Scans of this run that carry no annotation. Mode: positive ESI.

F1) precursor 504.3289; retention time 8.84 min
95.086   32
109.108   37
148.093   39
165.056   36
175.869   36
190.123   39
192.088   34
194.097   35
208.156   34
209.114   45
225.129   37
236.120   38
237.128   32
247.094   39
254.135   36
278.260   32
284.304   50
286.309   57
332.185   41
366.049   35
444.307   39
504.330   100

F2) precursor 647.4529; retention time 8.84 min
107.089   6
115.053   6
124.083   6
129.104   8
133.082   7
195.084   6
247.147   7
264.276   8
274.096   7
319.253   11
333.273   20
334.276   8
335.219   100
336.224   29
353.224   6
363.285   9
379.253   6
405.295   6
410.327   6
421.262   7
632.654   9
645.354   6

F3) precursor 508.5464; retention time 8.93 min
85.107   5
95.084   6
122.021   6
135.119   8
154.094   5
161.131   5
180.083   5
190.124   5
230.116   6
248.127   7
252.128   5
254.285   11
255.990   5
256.262   14
282.318   8
283.322   5
284.295   8
286.329   5
340.204   8
493.554   7
506.231   5
508.550   100

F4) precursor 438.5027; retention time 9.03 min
81.068   14
98.985   14
107.091   13
109.065   40
116.986   13
121.107   13
135.044   18
145.102   13
150.100   12
153.054   13
153.088   12
175.151   12
177.094   16
181.054   39
205.198   13
214.256   12
237.110   21
241.167   12
243.299   12
276.234   15
403.365   13
438.503   100

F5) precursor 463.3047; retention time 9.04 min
111.085   42
113.061   30
123.119   40
135.126   29
137.132   33
141.009   32
166.086   34
202.081   36
242.282   27
250.190   33
260.128   27
317.157   28
323.218   29
333.237   27
334.163   28
351.273   28
363.353   31
425.335   35
432.486   35
460.166   41
460.409   36
463.299   100

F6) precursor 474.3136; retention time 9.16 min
86.098   9
94.895   8
95.082   9
120.085   8
139.111   8
147.050   8
159.114   8
175.047   9
217.162   9
233.199   9
247.791   10
250.062   39
251.072   10
306.128   80
307.130   30
328.237   8
362.191   100
363.194   30
365.190   13
403.201   8
418.250   10
472.371   14

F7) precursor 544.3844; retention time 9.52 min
105.081   9
109.104   9
118.087   8
121.102   9
124.075   9
161.061   26
165.052   8
167.072   13
179.072   13
183.069   11
189.055   21
197.080   9
207.064   46
225.076   100
226.080   10
235.133   10
255.164   10
258.136   16
281.138   19
355.209   13
468.334   9
544.384   8

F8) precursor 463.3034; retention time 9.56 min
85.103   43
123.088   51
125.072   47
166.091   37
191.139   39
214.218   38
242.248   42
256.260   100
271.245   42
277.163   58
300.282   44
333.259   42
343.305   39
405.288   41
409.240   49
417.364   42
447.408   39
448.422   44
460.286   41
460.384   42
461.397   60
463.308   74

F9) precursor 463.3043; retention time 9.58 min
95.090   33
101.072   32
110.099   33
117.068   32
118.090   29
138.095   29
140.072   31
141.053   42
175.158   37
183.064   30
205.119   33
214.250   33
221.138   31
227.200   33
256.270   43
266.071   33
319.292   29
351.175   34
352.182   44
357.275   31
419.317   29
463.307   100

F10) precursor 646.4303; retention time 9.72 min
121.013   10
195.134   10
205.089   14
216.132   13
223.098   30
234.152   20
241.110   21
262.143   15
262.251   13
280.157   35
282.206   10
320.150   10
321.147   13
472.262   12
474.287   12
476.301   13
534.304   11
584.390   17
586.405   35
632.626   11
644.411   66
646.428   100

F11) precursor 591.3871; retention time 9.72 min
85.076   14
104.109   15
124.085   12
132.102   14
138.088   13
161.015   12
167.149   15
181.044   13
260.180   16
273.104   13
279.259   15
305.287   14
313.909   12
359.182   13
367.137   16
377.304   12
461.246   20
463.259   14
543.434   15
543.528   14
574.240   15
591.388   100

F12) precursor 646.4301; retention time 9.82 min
68.020   6
101.100   6
149.027   10
223.094   16
232.135   7
234.150   11
247.800   6
260.116   6
262.141   10
280.158   13
281.160   9
282.153   8
284.153   11
290.159   6
361.216   8
391.214   6
472.272   7
474.284   7
586.404   18
587.416   12
644.416   15
646.427   100

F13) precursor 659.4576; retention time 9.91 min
186.108   17
207.127   19
219.068   24
224.941   18
246.151   24
267.158   18
274.151   24
287.312   19
292.154   44
293.164   29
375.322   18
414.282   21
417.265   25
486.287   21
486.353   29
546.304   21
547.332   21
577.457   24
598.410   25
599.446   27
657.447   36
659.450   100

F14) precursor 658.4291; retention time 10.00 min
110.076   7
159.083   6
164.066   7
200.161   6
219.137   10
228.136   9
246.151   12
247.134   13
256.140   9
274.145   19
292.154   34
293.167   9
391.290   21
486.285   17
498.354   7
546.300   12
546.334   8
547.315   11
598.402   16
599.414   12
655.473   7
658.429   100

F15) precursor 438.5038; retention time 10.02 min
100.075   10
109.103   12
109.996   6
121.100   7
139.073   6
149.021   16
151.147   7
159.061   6
166.063   6
179.070   8
186.224   9
199.077   6
211.106   6
214.258   7
242.264   7
275.240   10
295.233   7
319.306   6
347.339   6
383.772   6
390.334   6
438.503   100

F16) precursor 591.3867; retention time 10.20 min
127.074   17
169.087   14
195.071   16
208.113   13
213.052   14
213.078   29
215.076   12
230.258   13
318.181   13
323.215   14
349.276   12
419.234   13
480.265   27
481.266   12
531.361   14
532.361   17
533.376   30
535.339   14
588.421   13
588.495   13
589.446   12
591.388   100

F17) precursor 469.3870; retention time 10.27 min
97.099   3
99.113   4
118.092   3
130.119   3
176.114   3
198.219   3
212.240   3
214.254   3
235.206   3
240.273   4
254.245   5
254.284   4
258.274   3
286.180   3
317.178   3
415.374   3
425.331   3
464.965   3
466.531   44
466.786   3
467.538   30
469.386   100

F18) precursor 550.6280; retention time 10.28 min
86.109   19
97.105   10
101.074   15
112.127   12
125.094   10
230.242   12
254.281   13
268.297   50
280.059   12
282.314   12
283.131   10
284.292   11
298.330   12
298.363   10
311.293   12
485.458   11
492.544   16
507.563   11
534.554   20
548.455   17
548.601   11
550.624   100

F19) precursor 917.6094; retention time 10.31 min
415.180   64
415.253   27
416.179   20
471.242   52
472.250   31
527.304   100
528.301   25
563.226   36
564.229   24
581.237   53
582.237   25
620.273   20
638.297   29
639.317   20
675.363   22
676.373   21
693.366   29
694.369   47
732.413   24
732.451   27
787.464   28
899.582   22

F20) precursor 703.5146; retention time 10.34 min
95.087   7
109.103   13
121.102   11
124.086   7
184.074   87
184.106   9
185.078   6
253.070   6
279.266   13
311.253   10
313.271   12
339.291   71
340.293   20
341.299   6
364.261   12
479.263   7
561.524   10
563.539   8
564.547   9
591.384   25
592.393   8
703.513   100

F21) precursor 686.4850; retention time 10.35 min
118.086   7
133.086   7
187.079   10
205.084   27
223.097   10
233.082   9
233.126   7
236.070   8
245.135   7
251.092   100
251.138   7
252.095   23
269.103   62
290.137   11
308.149   20
325.166   38
326.164   9
326.773   8
364.217   7
405.289   8
437.286   8
571.371   10

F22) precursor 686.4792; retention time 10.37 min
101.070   9
184.111   7
205.086   12
207.139   7
216.142   6
223.094   9
233.081   13
244.131   12
251.092   100
252.091   11
262.145   9
269.103   41
270.105   12
290.141   7
307.156   8
308.150   32
309.148   16
325.164   42
326.170   10
382.229   8
576.349   8
645.512   7

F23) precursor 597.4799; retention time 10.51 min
133.067   6
161.062   7
162.066   4
163.077   4
179.072   23
189.055   9
190.123   7
192.139   5
207.066   43
225.077   100
226.081   20
237.128   4
243.085   7
262.109   8
264.122   26
280.119   4
281.142   8
282.138   5
299.151   10
337.205   5
488.297   4
595.443   6

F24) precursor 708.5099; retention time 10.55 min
124.088   14
184.073   100
185.075   22
300.161   13
336.138   10
495.263   51
496.265   17
497.277   9
533.641   11
551.327   84
552.331   28
591.375   11
607.391   95
608.389   28
609.395   13
663.451   84
664.457   35
665.454   18
705.465   11
705.501   12
706.523   20
708.513   10

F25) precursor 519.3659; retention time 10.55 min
109.062   8
110.070   13
111.081   7
124.089   7
133.105   8
155.107   6
242.178   7
270.314   13
282.282   7
295.116   9
298.349   7
336.207   7
347.212   6
364.202   6
404.356   6
407.241   15
413.509   7
441.352   7
471.436   8
517.451   9
517.550   12
519.367   100

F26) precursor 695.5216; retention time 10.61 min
191.067   6
233.135   6
239.867   6
253.072   17
256.133   16
257.115   9
274.144   16
284.126   9
302.141   15
311.302   7
320.151   100
321.154   20
338.158   7
348.270   6
366.247   6
376.213   9
394.223   15
549.518   6
551.330   8
663.445   11
692.492   6
693.446   6

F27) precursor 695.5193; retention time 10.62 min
148.100   9
164.076   9
184.076   18
187.033   11
220.128   11
230.113   8
246.145   13
256.135   14
274.144   23
284.128   11
292.155   21
302.140   24
303.142   14
304.128   8
317.196   9
320.150   100
321.152   30
376.214   22
394.226   10
506.352   9
528.345   13
608.384   12

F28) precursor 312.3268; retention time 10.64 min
84.079   14
93.071   10
107.095   8
110.101   8
111.043   9
121.048   10
127.036   8
131.085   10
148.107   8
170.060   10
170.125   11
173.104   8
186.191   8
190.096   8
212.077   8
230.116   9
249.276   9
255.123   9
266.284   13
272.149   10
272.180   9
312.328   100

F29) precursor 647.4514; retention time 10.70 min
83.908   12
125.088   12
163.153   9
168.067   10
261.113   12
269.333   10
276.118   10
280.276   9
283.265   11
371.246   12
381.171   9
424.212   13
436.272   10
475.289   11
516.216   11
517.308   9
520.366   10
535.325   11
644.487   15
645.432   10
645.582   11
647.450   100

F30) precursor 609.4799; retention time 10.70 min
100.113   17
101.074   15
105.076   21
121.065   17
125.912   15
144.138   17
174.131   26
178.127   18
185.065   17
202.129   15
204.139   75
204.894   15
220.135   20
239.146   15
248.136   15
276.124   100
277.126   30
350.200   20
352.201   20
390.186   21
524.547   16
607.408   15

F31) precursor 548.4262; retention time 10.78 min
93.071   15
139.092   18
142.940   16
146.108   15
147.122   19
192.982   14
205.187   14
209.149   15
228.241   16
255.246   16
282.280   100
283.205   14
283.281   29
305.214   19
307.238   14
347.320   14
363.168   17
365.223   14
492.554   18
546.421   19
546.511   15
548.431   57

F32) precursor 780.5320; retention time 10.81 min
91.070   14
118.088   23
184.072   45
337.274   32
339.300   13
361.279   14
387.291   25
389.307   23
390.288   16
418.304   13
495.262   41
551.328   92
552.333   24
599.505   17
600.491   13
607.393   89
608.391   58
637.557   13
663.457   100
664.466   63
665.464   21
666.472   15

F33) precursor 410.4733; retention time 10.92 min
89.108   9
93.075   8
95.086   12
97.103   9
125.000   12
127.108   9
149.125   8
151.081   9
166.058   9
185.076   16
186.219   12
186.936   10
189.122   8
214.256   11
216.808   9
224.110   9
242.281   13
284.297   9
365.369   9
366.327   13
391.278   9
410.473   100

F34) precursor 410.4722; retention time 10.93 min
81.068   9
86.098   6
93.070   6
101.072   7
111.041   6
125.128   7
130.065   7
184.077   7
213.199   6
228.145   7
229.170   12
229.191   7
242.277   8
266.269   7
298.322   6
312.807   6
341.114   6
350.339   7
367.934   9
375.399   6
382.301   6
410.472   100

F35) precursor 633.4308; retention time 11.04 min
97.100   14
119.087   14
135.082   19
138.053   20
167.138   17
196.065   14
197.088   17
241.063   27
264.272   16
266.288   25
268.300   29
345.319   16
361.264   16
415.204   17
477.333   15
483.459   14
500.495   15
521.302   20
524.326   18
608.646   16
631.460   19
633.430   100

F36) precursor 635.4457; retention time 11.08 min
88.051   11
98.108   14
111.114   11
135.077   8
140.116   10
195.189   12
214.164   11
230.146   9
250.253   8
256.977   11
264.267   10
311.297   9
339.349   9
420.291   9
457.181   12
465.239   11
521.318   24
523.323   19
618.671   11
622.663   8
633.435   50
635.446   100

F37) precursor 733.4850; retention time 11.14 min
99.119   6
104.106   5
125.001   7
167.061   5
184.075   100
185.076   7
186.079   5
261.074   5
279.089   17
294.323   6
297.096   6
338.279   6
339.290   17
339.350   5
340.287   10
353.159   7
393.301   6
562.341   5
592.575   8
621.366   8
673.473   11
733.485   71

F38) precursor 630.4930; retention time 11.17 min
107.050   44
121.065   37
124.083   59
167.074   43
169.046   100
169.066   33
179.037   51
187.164   41
213.072   35
219.176   38
221.043   58
221.084   35
223.058   50
231.209   36
239.053   56
241.071   79
268.298   36
297.132   76
352.153   40
480.461   38
612.606   46
628.543   44

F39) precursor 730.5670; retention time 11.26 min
184.074   80
217.087   14
234.086   14
237.084   14
239.095   28
261.078   22
279.086   100
297.097   56
298.098   15
335.154   18
337.271   52
339.290   51
340.295   25
353.161   24
354.166   24
365.300   17
392.291   16
587.541   18
589.554   30
590.554   15
591.574   14
673.466   19

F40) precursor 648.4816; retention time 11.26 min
121.103   49
149.067   47
186.081   50
190.122   73
193.053   90
209.064   53
215.088   46
237.119   44
258.238   50
264.269   73
266.259   47
273.144   44
285.233   43
286.146   100
322.161   75
378.229   68
388.299   52
406.206   47
490.357   69
519.362   77
535.327   76
645.287   45

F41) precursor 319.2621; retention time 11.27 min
88.076   62
91.056   80
95.048   75
97.051   62
110.059   72
117.068   56
124.075   63
135.105   62
142.081   55
149.130   67
151.108   62
154.123   54
163.113   53
164.135   59
192.176   54
217.168   65
217.204   62
229.155   64
231.037   62
245.195   73
250.219   54
278.145   100

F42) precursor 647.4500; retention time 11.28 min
135.087   14
180.117   12
190.125   18
212.060   17
226.126   11
240.133   14
253.069   13
273.111   12
276.166   12
286.145   21
304.150   17
305.235   14
351.315   12
378.228   16
522.346   11
535.332   12
536.322   18
587.435   18
589.444   17
645.506   12
645.549   13
647.450   100

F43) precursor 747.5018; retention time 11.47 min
87.103   6
95.088   5
159.081   10
184.075   100
185.077   12
186.078   9
205.081   8
251.090   37
252.097   10
269.102   25
340.292   6
361.270   9
603.533   17
604.538   15
605.544   9
633.442   7
687.483   9
688.478   10
743.526   10
744.540   25
745.544   12
747.500   98

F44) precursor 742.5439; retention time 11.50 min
167.066   12
184.074   73
205.085   19
213.080   19
223.095   11
233.083   17
251.093   100
252.094   22
253.071   15
269.105   81
270.111   20
271.112   15
280.163   13
308.152   31
309.153   16
381.230   15
419.243   13
441.245   14
451.225   13
475.296   11
603.533   46
687.482   11

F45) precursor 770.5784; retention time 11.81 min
132.101   14
141.979   14
158.127   14
184.074   100
195.003   14
197.121   11
205.087   12
225.074   44
227.089   26
227.203   12
243.083   23
249.810   12
251.093   11
264.129   12
297.214   13
309.158   11
312.220   11
401.340   11
452.335   12
629.997   14
630.541   13
768.581   13

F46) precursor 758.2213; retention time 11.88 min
184.076   51
221.075   15
225.079   11
239.093   16
281.053   13
299.063   25
300.061   12
320.150   14
337.276   10
355.073   10
359.023   10
369.117   12
415.033   10
416.034   10
429.090   12
430.145   10
476.999   9
505.102   16
584.389   13
613.546   12
756.539   100
756.621   10

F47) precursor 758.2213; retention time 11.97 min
95.088   14
99.092   19
167.056   14
184.077   69
222.088   15
281.053   14
293.170   14
299.062   22
338.283   15
355.067   20
362.153   14
392.293   16
415.036   20
418.037   14
429.085   28
430.089   36
503.104   43
504.114   31
567.438   15
755.571   17
756.537   100
758.217   19

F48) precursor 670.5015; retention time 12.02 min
120.965   14
121.854   13
168.090   12
176.148   11
181.052   12
217.083   11
252.273   15
255.239   10
264.274   11
337.240   12
399.220   11
461.390   16
502.275   12
507.223   12
558.372   44
559.393   24
559.482   11
575.559   12
629.375   18
667.392   11
668.545   13
670.502   100

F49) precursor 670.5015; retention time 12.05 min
118.083   13
124.085   8
177.093   20
188.150   7
193.123   10
205.141   8
217.124   7
235.167   6
277.140   6
316.121   9
337.234   7
423.296   8
428.243   7
446.246   17
558.375   22
559.379   12
575.741   7
590.839   8
623.477   7
667.419   7
668.403   8
670.501   100

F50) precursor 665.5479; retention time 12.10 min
95.088   13
116.076   9
118.090   13
121.068   10
122.078   10
147.120   9
202.122   22
204.139   80
204.177   14
205.141   13
232.138   11
276.125   100
277.071   9
277.125   25
291.240   12
294.135   15
317.193   11
330.832   11
431.338   11
608.397   10
663.405   12
663.454   13

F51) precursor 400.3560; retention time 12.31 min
95.080   12
98.983   15
106.067   16
107.060   17
110.109   14
113.099   18
122.107   15
135.077   13
136.087   12
137.102   17
147.115   13
161.126   16
164.119   13
166.114   14
175.113   13
228.130   13
241.269   14
272.221   17
342.197   17
374.914   17
384.329   16
400.357   100

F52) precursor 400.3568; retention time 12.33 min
84.088   13
113.063   10
123.117   10
124.088   8
144.076   8
148.088   10
172.135   20
173.132   10
177.134   8
184.098   10
198.124   9
209.152   11
235.075   8
244.078   8
248.169   8
258.181   8
284.253   9
290.193   9
296.292   9
309.186   8
353.284   11
400.358   100

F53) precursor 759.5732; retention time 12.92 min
124.087   13
166.022   14
184.074   100
185.079   17
254.095   17
282.139   15
295.155   13
317.161   12
385.257   18
386.225   15
392.285   12
393.293   13
551.509   12
619.513   12
628.591   14
647.458   12
648.452   13
712.557   13
755.443   12
756.470   12
757.557   18
759.580   60

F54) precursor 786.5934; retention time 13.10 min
97.101   9
124.089   9
125.094   9
151.151   9
184.074   100
189.091   9
235.097   15
253.066   14
254.075   11
261.072   11
279.088   33
280.087   10
297.098   30
298.095   15
338.284   8
340.287   10
353.161   33
354.165   10
446.337   9
603.534   55
604.531   15
786.588   25

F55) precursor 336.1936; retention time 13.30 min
85.030   16
95.026   15
120.871   15
124.087   37
133.082   15
148.088   15
176.080   17
180.045   15
188.123   16
213.025   22
213.115   100
214.101   19
214.125   19
215.093   25
217.118   15
218.079   18
229.144   25
237.116   35
278.136   32
295.164   25
296.153   52
336.194   39

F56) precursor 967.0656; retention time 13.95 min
173.075   11
279.159   15
279.235   11
317.065   11
438.409   12
658.710   13
707.567   11
708.286   13
731.566   13
732.761   10
739.145   13
742.738   20
756.376   23
783.702   10
791.859   10
841.474   15
843.771   18
919.521   11
922.008   100
923.030   20
923.093   12
924.549   12

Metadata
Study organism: Pseudomonas aeruginosa group
Acquired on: maXis
Sample: material: sputum (uncultured)
Project: WinCF pH Experiments
